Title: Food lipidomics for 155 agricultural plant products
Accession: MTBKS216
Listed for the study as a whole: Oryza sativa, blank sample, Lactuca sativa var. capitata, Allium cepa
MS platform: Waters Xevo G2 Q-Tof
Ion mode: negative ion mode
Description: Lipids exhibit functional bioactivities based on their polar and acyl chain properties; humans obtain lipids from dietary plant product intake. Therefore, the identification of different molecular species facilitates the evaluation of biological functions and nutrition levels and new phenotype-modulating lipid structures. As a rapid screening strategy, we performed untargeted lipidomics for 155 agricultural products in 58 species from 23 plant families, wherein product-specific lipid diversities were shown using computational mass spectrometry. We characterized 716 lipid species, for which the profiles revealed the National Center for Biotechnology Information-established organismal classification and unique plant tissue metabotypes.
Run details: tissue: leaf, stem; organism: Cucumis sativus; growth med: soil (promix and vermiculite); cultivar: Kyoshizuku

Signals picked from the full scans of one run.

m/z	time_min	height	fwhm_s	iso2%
160.8457	2.77	2.0e2	3	-
257.8219	2.77	3.3e2	3	-
144.9260	2.77	2.7e2	2	-
263.8939	2.77	2.3e2	3	-
854.5224	2.78	4.4e2	3	-
324.7161	2.78	2.9e2	2	-
199.8070	2.78	5.5e2	14	-
855.5146	2.78	3.9e2	2	-
829.4816	2.79	5.3e2	3	-
931.5651	2.79	2.4e2	3	-
299.2003	2.79	2.2e2	2	-
845.4829	2.79	2.1e2	2	-
864.5045	2.79	2.4e2	3	-
829.4709	2.80	7.4e2	2	-
672.4714	2.80	2.8e2	3	-
858.4359	2.80	3.3e2	3	-
322.7144	2.80	2.7e2	3	-
122.0371	2.80	2.7e2	2	-
919.5654	2.81	7.0e2	3	-
832.5005	2.81	5.7e2	2	-
142.8845	2.81	3.2e2	2	-
119.0287	2.81	2.0e2	2	-
828.5023	2.81	4.4e2	3	-
766.4666	2.81	3.6e2	3	-
854.5198	2.82	5.5e2	2	-
671.4725	2.82	4.4e2	2	-
757.4770	2.82	2.4e2	2	-
997.5847	2.82	2.2e2	2	-
831.4917	2.83	7.1e2	5	-
320.7140	2.83	2.5e2	3	-
919.5804	2.83	7.5e2	3	-
838.5398	2.83	6.7e2	6	-
827.5086	2.83	6.6e2	4	-
694.4614	2.83	4.6e2	2	-
954.5565	2.83	2.1e2	2	-
920.5609	2.84	3.6e2	2	-
931.5864	2.84	3.4e2	1	-
670.4423	2.84	2.8e2	2	-
898.5420	2.84	2.2e2	2	-
840.5415	2.85	3.6e2	2	-
121.0393	2.85	2.5e2	2	-
902.5697	2.85	3.9e2	1	-
137.0094	2.85	3.1e2	2	-
916.5551	2.85	2.1e2	4	-
693.4466	2.85	4.2e2	4	-
142.8805	2.85	3.2e2	3	-
929.5976	2.85	2.5e2	1	-
852.5102	2.86	3.5e2	2	-
832.5377	2.87	2.5e2	2	-
946.5813	2.87	5.6e2	2	-
257.8201	2.87	3.1e2	5	-
148.0529	2.87	2.4e2	4	-
745.4718	2.87	2.2e2	1	-
934.5601	2.88	5.2e2	4	-
910.5896	2.88	4.7e2	6	-
961.5719	2.88	4.6e2	3	-
882.5577	2.88	3.5e2	2	-
898.5814	2.88	5.5e2	5	-
851.5168	2.88	4.6e2	2	-
691.4410	2.88	3.7e2	4	-
868.5325	2.88	3.5e2	1	-
121.0421	2.88	2.4e2	10	-
695.4512	2.88	2.9e2	3	-
910.5778	2.89	6.3e2	4	-
144.9252	2.89	3.9e2	6	-
759.4721	2.89	3.2e2	3	-
908.5129	2.89	2.4e2	3	-
997.5680	2.90	7.6e2	7	16
775.4748	2.90	3.1e2	4	-
900.5496	2.90	2.8e2	2	-
669.4497	2.91	4.6e2	14	-
850.5454	2.91	3.2e2	4	-
355.1616	2.91	2.8e2	3	-
671.4686	2.91	5.3e2	6	-
947.6109	2.91	2.3e2	5	-
956.4734	2.92	3.8e2	3	-
954.4995	2.92	3.6e2	4	-
159.9771	2.92	2.4e2	9	-
831.4907	2.93	6.5e2	3	-
101.9367	2.94	3.7e2	4	-
915.3739	2.96	3.6e2	3	-
144.8858	2.96	2.5e2	3	-
670.4611	2.96	2.0e2	9	-
513.3125	2.97	7.1e2	5	-
890.5351	2.97	4.8e2	6	-
291.1985	2.97	4.0e2	2	-
823.5321	2.97	3.3e2	5	-
527.2905	2.97	2.9e2	3	-
894.5965	2.97	2.6e2	4	-
949.4964	2.98	7.5e2	5	-
277.2167	2.98	5.4e2	4	-
850.5220	2.98	3.1e2	5	-
831.5010	2.99	5.2e2	4	-
874.5435	2.99	2.4e2	4	-
907.4653	2.99	2.0e2	3	-
887.4696	3.00	5.1e2	4	-
669.4545	3.00	4.8e2	4	-
631.4301	3.01	3.2e2	4	-
282.2551	3.01	2.0e2	3	-
137.0113	3.02	1.9e2	11	-
921.6001	3.03	2.1e2	4	-
944.5743	3.04	5.3e2	2	-
959.6242	3.04	4.7e2	2	-
840.5578	3.04	4.0e2	2	-
693.4540	3.04	6.3e2	4	-
829.5367	3.04	2.9e2	2	-
299.1993	3.04	2.3e2	1	-
825.5037	3.05	4.4e2	2	-
255.8230	3.05	2.8e2	5	-
255.8188	3.05	2.4e2	4	-
929.6149	3.05	2.4e2	3	-
920.5675	3.05	2.1e2	2	-
153.8694	3.05	2.0e2	2	-
109.0407	3.05	7.6e2	4	-
219.8448	3.05	6.0e2	7	-
805.5251	3.06	4.6e2	2	-
1010.5812	3.06	3.6e2	2	-
669.4597	3.06	6.3e2	6	-
820.5346	3.06	4.1e2	5	-
691.4428	3.06	3.8e2	2	-
142.8822	3.06	2.4e2	4	-
160.9767	3.06	2.2e2	1	-
828.5175	3.06	1.9e2	4	-
670.4592	3.07	4.9e2	1	-
833.5260	3.07	4.3e2	2	-
900.5830	3.07	4.2e2	2	-
852.5134	3.07	3.2e2	1	-
322.7201	3.07	2.9e2	3	-
841.5651	3.07	2.2e2	2	-
866.5860	3.07	2.9e2	3	-
671.4716	3.08	6.3e2	2	-
824.4645	3.08	5.3e2	2	-
737.4453	3.08	3.0e2	2	-
910.5646	3.08	2.5e2	4	-
916.5288	3.08	2.5e2	2	-
992.6010	3.08	4.6e2	1	-
794.5085	3.08	2.8e2	4	-
606.4137	3.08	2.0e2	2	-
809.5019	3.09	3.5e2	3	-
144.8828	3.09	2.9e2	5	-
810.5183	3.09	2.0e2	2	-
777.5084	3.09	3.0e2	1	-
920.5959	3.09	2.4e2	6	-
992.5846	3.10	4.3e2	1	-
956.5395	3.10	2.7e2	5	-
944.5922	3.10	4.8e2	5	-
839.4705	3.10	4.1e2	2	-
106.0396	3.10	3.7e2	2	-
195.8101	3.11	7.8e2	5	-
833.5432	3.11	5.5e2	2	-
671.4649	3.11	4.9e2	4	-
811.4687	3.11	4.9e2	4	-
693.4522	3.11	4.7e2	4	-
926.5838	3.11	4.4e2	7	-
219.8488	3.11	3.4e2	3	-
130.0416	3.11	2.2e2	2	-
199.8069	3.11	6.0e2	5	-
812.4738	3.11	4.2e2	4	-
884.5768	3.12	4.4e2	4	-
840.5348	3.13	3.5e2	6	-
299.1949	3.13	2.2e2	3	-
854.5346	3.14	3.8e2	4	-
658.4393	3.14	2.5e2	2	-
788.5280	3.14	2.4e2	3	-
825.4973	3.15	6.6e2	4	-
852.5080	3.15	3.9e2	5	-
912.5819	3.15	3.4e2	4	-
728.4890	3.15	2.5e2	4	-
613.3893	3.15	2.1e2	3	-
633.4405	3.16	6.6e2	3	-
1183.8285	3.16	5.5e2	2	-
853.5438	3.16	3.7e2	5	-
695.4648	3.17	3.2e2	4	-
834.4101	3.17	2.3e2	4	-
695.4757	3.18	3.0e2	14	-
101.9332	3.18	2.6e2	7	-
944.5809	3.18	2.1e2	3	-
910.5771	3.18	5.4e2	2	-
136.0508	3.18	2.0e2	10	-
884.5652	3.20	6.8e2	6	-
888.6014	3.20	5.1e2	4	-
671.4817	3.20	4.1e2	9	-
137.0111	3.20	3.9e2	5	-
906.6242	3.21	3.2e2	9	-
842.6064	3.22	6.9e2	5	-
872.5731	3.26	4.5e2	4	-
885.5751	3.26	2.1e2	10	-
825.4941	3.28	3.1e2	4	-
324.7162	3.28	2.4e2	8	-
970.5359	3.30	3.1e2	4	-
816.5422	3.31	3.7e2	8	-
801.5478	3.31	3.2e2	6	-
830.5123	3.32	5.7e2	4	-
197.8091	3.32	4.9e2	11	-
911.4560	3.32	2.7e2	6	-
148.0525	3.34	2.1e2	8	-
824.5537	3.37	3.8e2	7	-
299.2071	3.37	3.3e2	6	-
936.6065	3.37	2.9e2	7	-
937.6338	3.37	2.2e2	4	-
